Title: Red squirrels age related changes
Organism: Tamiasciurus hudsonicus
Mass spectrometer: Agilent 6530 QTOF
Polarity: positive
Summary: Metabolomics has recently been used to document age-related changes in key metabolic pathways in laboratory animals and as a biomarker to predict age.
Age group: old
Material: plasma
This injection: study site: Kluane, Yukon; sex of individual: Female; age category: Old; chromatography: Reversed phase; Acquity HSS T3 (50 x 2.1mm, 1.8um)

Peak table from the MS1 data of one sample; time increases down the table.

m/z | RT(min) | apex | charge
337.179 | 21.03 | 7.7e3 | -
373.272 | 21.03 | 4.5e3 | 1
337.232 | 21.04 | 9.3e3 | -
431.284 | 21.04 | 6.4e3 | 1
293.210 | 21.04 | 3.8e3 | 1
99.970 | 21.05 | 4.1e3 | -
140.994 | 21.06 | 3.7e3 | -
143.961 | 21.08 | 1.1e4 | -
237.150 | 21.08 | 4.4e3 | -
235.166 | 21.08 | 3.0e3 | -
184.987 | 21.09 | 9.6e3 | 1
501.318 | 21.09 | 4.8e3 | 1
197.190 | 21.09 | 4.3e3 | 1
345.240 | 21.09 | 3.6e3 | -
305.244 | 21.10 | 3.6e3 | -
239.165 | 21.11 | 1.4e4 | 1
116.986 | 21.11 | 5.6e3 | -
378.241 | 21.11 | 9.0e3 | 1
302.306 | 21.12 | 5.6e3 | -
372.275 | 21.12 | 4.4e3 | -
403.247 | 21.13 | 1.1e4 | 1
381.264 | 21.13 | 3.7e3 | 1
438.318 | 21.13 | 3.5e3 | 1
424.342 | 21.15 | 8.7e3 | 1
973.494 | 21.16 | 3.1e3 | -
423.232 | 21.17 | 1.1e4 | 1
873.746 | 21.17 | 4.0e3 | -
971.041 | 21.18 | 1.6e4 | -
971.155 | 21.18 | 1.2e4 | -
973.379 | 21.18 | 3.7e3 | -
975.369 | 21.19 | 3.9e3 | -
401.242 | 21.19 | 3.7e3 | -
976.817 | 21.19 | 2.8e3 | -
975.037 | 21.20 | 4.9e3 | -
977.043 | 21.20 | 3.0e3 | -
333.205 | 21.25 | 1.4e4 | 1
455.312 | 21.25 | 1.1e4 | 1
253.216 | 21.25 | 6.8e3 | 1
433.331 | 21.25 | 4.2e3 | 1
271.226 | 21.25 | 2.9e3 | -
378.259 | 21.28 | 1.0e4 | -
337.235 | 21.28 | 8.6e3 | 1
357.204 | 21.29 | 1.9e4 | 1
183.174 | 21.29 | 1.6e4 | 1
243.195 | 21.29 | 1.5e4 | 1
301.217 | 21.29 | 8.3e3 | 1
507.365 | 21.29 | 4.4e3 | 1
281.246 | 21.30 | 9.2e3 | -
299.258 | 21.30 | 4.1e3 | -
673.465 | 21.30 | 3.8e3 | 1
309.205 | 21.31 | 1.6e4 | 1
269.211 | 21.31 | 8.5e3 | 1
317.214 | 21.31 | 5.0e3 | 1
283.230 | 21.31 | 3.6e3 | 1
411.305 | 21.31 | 2.9e3 | -
172.976 | 21.33 | 4.9e3 | -
402.357 | 21.33 | 4.4e3 | 1
347.221 | 21.35 | 1.2e4 | -
371.326 | 21.35 | 9.4e3 | -
393.307 | 21.35 | 4.7e3 | -
413.268 | 21.36 | 1.8e4 | 1
353.234 | 21.36 | 5.1e3 | -
373.276 | 21.36 | 6.2e3 | 1
128.987 | 21.36 | 3.6e3 | -
427.282 | 21.37 | 3.7e3 | -
110.009 | 21.38 | 3.9e3 | -
182.984 | 21.40 | 5.1e3 | -
429.268 | 21.40 | 3.7e3 | -
468.310 | 21.41 | 7.8e3 | 1
490.292 | 21.41 | 4.3e3 | 1
445.296 | 21.45 | 4.0e3 | 1
617.365 | 21.45 | 2.9e3 | 1
253.216 | 21.46 | 7.3e3 | 1
321.238 | 21.46 | 5.4e3 | -
271.227 | 21.46 | 5.0e3 | -
97.969 | 21.46 | 3.5e3 | -
280.235 | 21.46 | 3.2e3 | -
617.370 | 21.46 | 2.9e3 | 1
255.232 | 21.46 | 1.1e4 | 1
370.295 | 21.47 | 1.4e4 | 1
247.226 | 21.47 | 7.8e3 | 1
335.220 | 21.47 | 7.4e3 | -
158.998 | 21.47 | 6.6e3 | -
379.247 | 21.47 | 6.6e3 | -
237.220 | 21.47 | 2.9e3 | -
297.243 | 21.48 | 7.8e3 | 1
473.325 | 21.48 | 4.1e3 | -
405.263 | 21.49 | 5.0e3 | 1
249.183 | 21.51 | 4.6e3 | 1
289.179 | 21.52 | 8.4e3 | 1
225.185 | 21.52 | 5.1e3 | -
373.242 | 21.52 | 4.6e3 | 1
531.315 | 21.54 | 8.0e3 | 1
167.013 | 21.54 | 6.3e3 | -
475.307 | 21.54 | 3.8e3 | -
493.360 | 21.55 | 1.3e4 | 1
777.403 | 21.55 | 5.9e3 | 1
307.226 | 21.55 | 5.1e3 | -
561.378 | 21.55 | 4.5e3 | 1
471.377 | 21.55 | 4.4e3 | -
427.286 | 21.56 | 8.1e3 | 1
398.362 | 21.56 | 3.8e3 | -
339.195 | 21.56 | 1.5e4 | 1
299.203 | 21.56 | 3.6e3 | -
387.287 | 21.56 | 3.1e3 | -
326.240 | 21.56 | 2.9e3 | -
253.216 | 21.57 | 4.9e3 | -
271.226 | 21.57 | 3.1e3 | -
142.981 | 21.57 | 2.9e3 | -
116.986 | 21.58 | 6.2e3 | -
291.245 | 21.58 | 5.1e3 | -
281.222 | 21.58 | 3.9e3 | -
325.237 | 21.59 | 1.3e4 | -
443.267 | 21.60 | 7.4e3 | -
455.312 | 21.60 | 6.3e3 | 1
433.328 | 21.60 | 3.0e3 | 1
322.269 | 21.61 | 4.4e3 | -
301.216 | 21.63 | 7.5e3 | 1
126.983 | 21.63 | 5.8e3 | -
501.319 | 21.64 | 1.3e4 | 1
527.335 | 21.64 | 4.7e3 | 1
253.632 | 21.65 | 1.0e4 | 2
263.199 | 21.65 | 3.8e3 | 1
287.235 | 21.65 | 3.3e3 | -
368.351 | 21.65 | 3.2e3 | -
357.262 | 21.66 | 1.4e4 | 1
440.316 | 21.66 | 4.3e3 | -
983.673 | 21.66 | 2.9e3 | 1
445.332 | 21.66 | 1.1e4 | 1
498.377 | 21.66 | 4.4e3 | 1
260.153 | 21.66 | 4.2e3 | 2
443.255 | 21.67 | 8.2e3 | -
341.212 | 21.68 | 7.7e3 | 1
542.326 | 21.68 | 3.7e3 | 1
365.240 | 21.68 | 3.2e3 | -
341.210 | 21.69 | 6.7e3 | 1
322.272 | 21.70 | 1.1e4 | -
325.217 | 21.70 | 8.8e3 | -
285.224 | 21.70 | 3.2e3 | -
455.281 | 21.71 | 9.9e3 | 1
357.273 | 21.71 | 7.3e3 | -
330.265 | 21.71 | 5.0e3 | -
351.189 | 21.71 | 1.6e4 | -
313.238 | 21.71 | 1.4e4 | -
383.222 | 21.71 | 1.2e4 | 1
401.288 | 21.71 | 9.9e3 | 1
540.308 | 21.71 | 9.3e3 | 1
237.186 | 21.71 | 7.0e3 | -
337.233 | 21.71 | 6.7e3 | -
309.238 | 21.71 | 6.0e3 | 1
357.202 | 21.71 | 4.6e3 | -
369.159 | 21.71 | 4.3e3 | -
361.243 | 21.71 | 4.2e3 | 1
367.158 | 21.71 | 2.9e3 | -
278.640 | 21.71 | 2.9e3 | -
663.415 | 21.71 | 2.8e3 | -
293.210 | 21.72 | 1.4e4 | 1
379.248 | 21.72 | 1.2e4 | 1
741.527 | 21.72 | 5.8e3 | 1
505.267 | 21.73 | 4.1e3 | -
805.524 | 21.73 | 3.4e3 | 1
715.512 | 21.73 | 3.0e3 | 1
925.561 | 21.74 | 1.5e4 | 1
862.642 | 21.74 | 1.1e4 | 1
251.646 | 21.74 | 8.5e3 | 2
468.368 | 21.74 | 8.3e3 | -
503.253 | 21.74 | 8.1e3 | 1
507.269 | 21.74 | 5.6e3 | -
525.240 | 21.74 | 4.7e3 | -
442.785 | 21.74 | 4.0e3 | -
423.312 | 21.74 | 3.7e3 | -
461.271 | 21.74 | 3.4e3 | 1
508.263 | 21.74 | 2.9e3 | -
222.129 | 21.74 | 2.8e3 | -
523.239 | 21.74 | 2.8e3 | -
371.294 | 21.75 | 1.5e4 | -
851.601 | 21.75 | 7.1e3 | 1
471.309 | 21.75 | 6.8e3 | 1
454.353 | 21.75 | 5.1e3 | -
291.199 | 21.75 | 4.0e3 | -
239.166 | 21.76 | 3.6e3 | -
425.240 | 21.76 | 3.2e3 | -
485.324 | 21.76 | 5.9e3 | 1
372.302 | 21.76 | 4.7e3 | -
487.336 | 21.76 | 4.4e3 | 1
503.329 | 21.76 | 4.1e3 | -
266.640 | 21.77 | 3.2e3 | -
494.324 | 21.78 | 1.4e4 | 1
351.247 | 21.78 | 6.3e3 | 1
282.279 | 21.78 | 5.6e3 | -
501.256 | 21.78 | 3.5e3 | -
403.246 | 21.78 | 3.2e3 | -
111.117 | 21.79 | 1.8e4 | 1
304.246 | 21.79 | 1.1e4 | -
287.222 | 21.79 | 1.1e4 | 1
332.279 | 21.79 | 3.5e3 | -
595.417 | 21.79 | 3.0e3 | 1
305.244 | 21.80 | 6.5e3 | 1
427.289 | 21.80 | 6.3e3 | -
489.337 | 21.81 | 5.8e3 | -
